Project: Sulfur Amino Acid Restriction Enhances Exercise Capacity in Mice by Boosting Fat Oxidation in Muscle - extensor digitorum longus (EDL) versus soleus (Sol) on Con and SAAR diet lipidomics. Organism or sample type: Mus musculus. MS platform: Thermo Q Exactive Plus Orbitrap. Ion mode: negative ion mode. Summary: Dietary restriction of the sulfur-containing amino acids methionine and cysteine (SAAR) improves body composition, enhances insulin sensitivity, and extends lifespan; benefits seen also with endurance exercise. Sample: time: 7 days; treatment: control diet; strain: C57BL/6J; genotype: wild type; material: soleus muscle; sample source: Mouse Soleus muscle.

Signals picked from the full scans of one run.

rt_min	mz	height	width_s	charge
8.80	918.498	3.2e5	38	-
8.80	351.216	3.2e5	11	-
8.80	301.217	3.2e5	11	-
8.80	236.106	2.9e5	15	-
8.80	200.174	2.8e5	10	-
8.80	281.174	2.3e5	10	-
8.80	413.210	2.2e5	10	-
8.80	231.175	2.2e5	11	-
8.80	934.492	1.9e5	34	1
8.80	401.231	1.9e5	13	-
8.80	530.370	1.8e5	14	-
8.80	275.165	1.7e5	11	-
8.80	369.197	1.5e5	11	-
8.80	382.369	1.4e5	8	-
8.80	225.223	1.4e5	11	-
8.80	459.238	1.3e5	8	-
8.82	423.348	4.4e5	18	1
8.82	950.489	4.0e5	28	1
8.82	427.307	3.0e5	11	1
8.82	724.405	2.8e5	10	1
8.82	567.427	2.3e5	38	1
8.84	803.460	2.1e5	10	1
8.84	606.378	2.0e5	20	1
8.87	386.092	8.5e5	11	1
8.87	439.380	7.9e5	11	1
8.87	919.502	1.7e5	44	-
8.87	291.161	1.6e5	15	-
8.89	349.242	3.5e5	11	1
8.89	722.426	2.5e5	11	1
8.89	502.375	1.3e5	10	-
8.92	540.243	8.7e5	10	1
8.92	567.262	3.9e5	10	1
8.92	900.488	1.5e5	46	1
8.92	738.421	1.5e5	10	-
8.92	435.311	1.5e5	27	-
8.92	371.223	1.3e5	14	-
8.94	388.156	2.7e5	11	1
8.94	481.390	2.1e5	55	-
8.94	762.457	1.7e5	13	-
8.96	355.205	4.4e5	10	1
8.96	594.400	2.6e5	10	-
8.96	452.375	2.4e5	10	1
8.99	622.374	1.7e5	16	1
9.01	289.218	4.1e5	8	1
9.01	313.181	3.8e5	11	1
9.01	327.291	2.8e5	32	1
9.01	902.503	2.0e5	53	1
9.01	249.186	1.8e5	24	-
9.01	884.493	1.6e5	56	-
9.01	343.286	1.5e5	20	-
9.03	671.417	4.9e5	11	1
9.03	721.373	3.7e5	10	1
9.03	223.029	2.7e5	14	-
9.03	620.358	2.1e5	11	1
9.03	734.418	1.3e5	10	-
9.03	777.445	1.3e5	10	1
9.06	367.322	1.1e6	16	1
9.06	347.154	4.7e5	18	1
9.06	397.333	3.1e5	20	1
9.06	295.171	2.8e5	11	-
9.06	748.392	2.6e5	11	1
9.06	485.312	2.5e5	14	1
9.06	698.426	1.9e5	11	1
9.06	636.352	1.4e5	24	-
9.06	684.409	1.4e5	13	-
9.08	239.202	1.1e6	11	1
9.08	462.299	9.3e5	10	1
9.08	351.291	7.7e5	11	1
9.08	666.400	5.7e5	13	1
9.08	343.228	4.4e5	10	-
9.08	449.327	2.0e5	25	1
9.08	580.326	1.8e5	10	1
9.10	327.254	7.1e5	27	1
9.10	321.207	4.7e5	10	1
9.10	449.364	2.9e5	20	-
9.10	866.452	1.3e5	8	-
9.13	652.384	7.3e5	10	1
9.13	420.279	2.7e5	10	-
9.17	437.364	5.4e5	25	1
9.17	581.928	2.7e5	10	-
9.17	848.445	2.2e5	8	1
9.17	355.228	2.0e5	10	-
9.17	785.448	1.9e5	13	1
9.17	820.607	1.6e5	6	-
9.20	225.186	1.0e6	16	1
9.20	558.334	9.0e5	10	1
9.20	339.291	7.4e5	14	1
9.20	692.415	5.9e5	11	1
9.20	469.390	4.3e5	18	1
9.20	596.357	3.7e5	13	1
9.20	568.363	3.7e5	10	1
9.20	455.375	3.3e5	16	1
9.20	746.384	2.8e5	10	1
9.20	465.395	2.8e5	13	1
9.20	582.818	2.2e5	10	-
9.20	425.218	2.1e5	14	-
9.20	640.338	1.6e5	10	-
9.20	845.469	1.5e5	10	1
9.20	555.427	1.4e5	59	-
9.20	465.307	1.2e5	66	-
9.20	821.425	1.2e5	8	-
9.22	564.331	1.0e6	14	1
9.22	383.353	7.5e5	10	1
9.22	341.270	6.2e5	14	1
9.22	453.395	4.2e5	11	1
9.22	495.406	4.0e5	17	1
9.22	326.270	3.5e5	8	-
9.22	525.416	2.7e5	108	-
9.22	585.352	2.6e5	10	1
9.22	291.160	1.6e5	11	-
9.25	463.379	1.6e5	24	-
9.25	344.260	1.5e5	7	-
9.25	484.305	1.4e5	10	-
9.27	379.322	9.5e5	17	1
9.27	283.228	9.5e5	10	1
9.27	413.291	7.1e5	8	1
9.27	731.608	3.1e5	8	1
9.27	758.627	3.0e5	8	-
9.27	483.405	2.9e5	22	1
9.27	820.550	2.7e5	7	1
9.27	718.431	1.7e5	10	-
9.27	755.653	1.5e5	8	-
9.27	708.410	1.3e5	11	-
9.27	578.347	1.3e5	17	-
9.27	295.189	1.2e5	14	-
9.29	413.210	7.9e5	8	1
9.29	461.291	6.1e5	10	-
9.29	247.170	1.8e5	14	-
9.32	325.275	1.1e6	44	1
9.32	309.186	7.6e5	8	1
9.32	379.189	6.8e5	10	1
9.32	437.291	4.8e5	10	1
9.32	437.269	2.4e5	13	-
9.32	358.296	2.3e5	8	-
9.34	778.595	1.1e6	15	1
9.34	562.313	2.3e5	10	-
9.34	219.175	1.7e5	17	-
9.34	875.583	1.4e5	8	1
9.36	751.577	1.2e6	15	1
9.36	775.621	1.0e6	11	1
9.36	608.394	5.5e5	10	1
9.36	417.314	4.5e5	13	1
9.36	624.389	2.9e5	20	-
9.36	463.341	2.8e5	10	-
9.36	910.545	1.3e5	17	1
9.39	253.217	8.1e5	14	1
9.39	461.312	2.9e5	11	1
9.39	384.112	1.8e5	8	-
9.39	367.297	1.7e5	7	-
9.39	669.401	1.2e5	13	-
9.41	275.202	4.1e5	11	1
9.41	807.451	2.4e5	14	1
9.41	427.354	1.3e5	7	-
9.43	395.244	6.3e5	18	1
9.43	503.315	6.2e5	11	1
9.43	928.555	4.5e5	25	-
9.43	449.255	3.7e5	11	1
9.43	263.202	2.9e5	18	-
9.43	701.427	2.7e5	10	-
9.43	433.317	2.6e5	7	-
9.43	670.409	1.7e5	10	1
9.43	912.561	1.3e5	25	1
9.46	606.341	4.9e5	14	1
9.48	273.186	7.4e5	10	1
9.48	514.375	3.9e5	8	-
9.48	253.160	2.3e5	8	-
9.48	590.347	1.9e5	20	-
9.48	715.443	1.9e5	7	-
9.48	251.144	1.7e5	6	-
9.48	446.028	1.6e5	6	-
9.48	203.144	1.5e5	6	-
9.48	257.155	1.4e5	14	-
9.48	598.433	1.2e5	31	-
9.48	215.144	1.2e5	6	-
9.50	695.312	9.3e5	10	1
9.50	239.181	7.1e5	8	-
9.50	397.369	7.0e5	7	1
9.50	737.403	6.3e5	11	1
9.50	220.147	5.7e5	14	1
9.50	764.423	5.6e5	10	1
9.50	323.259	4.1e5	10	-
9.50	313.274	3.9e5	14	-
9.50	251.202	3.7e5	29	-
9.50	487.357	3.4e5	10	-
9.50	698.287	3.4e5	7	-
9.50	479.283	3.4e5	11	-
9.50	361.275	3.1e5	10	-
9.50	597.452	3.0e5	6	1
9.50	616.362	3.0e5	10	1
9.50	393.337	2.9e5	14	-
9.50	608.356	2.9e5	10	-
9.50	673.505	2.8e5	4	-
9.50	239.144	2.5e5	8	-
9.50	592.362	2.5e5	7	-
9.50	383.353	2.4e5	6	-
9.50	553.447	2.3e5	25	-
9.50	583.458	1.8e5	22	-
9.50	619.435	1.8e5	10	-
9.53	528.182	1.1e6	11	1
9.53	300.040	1.1e6	7	3
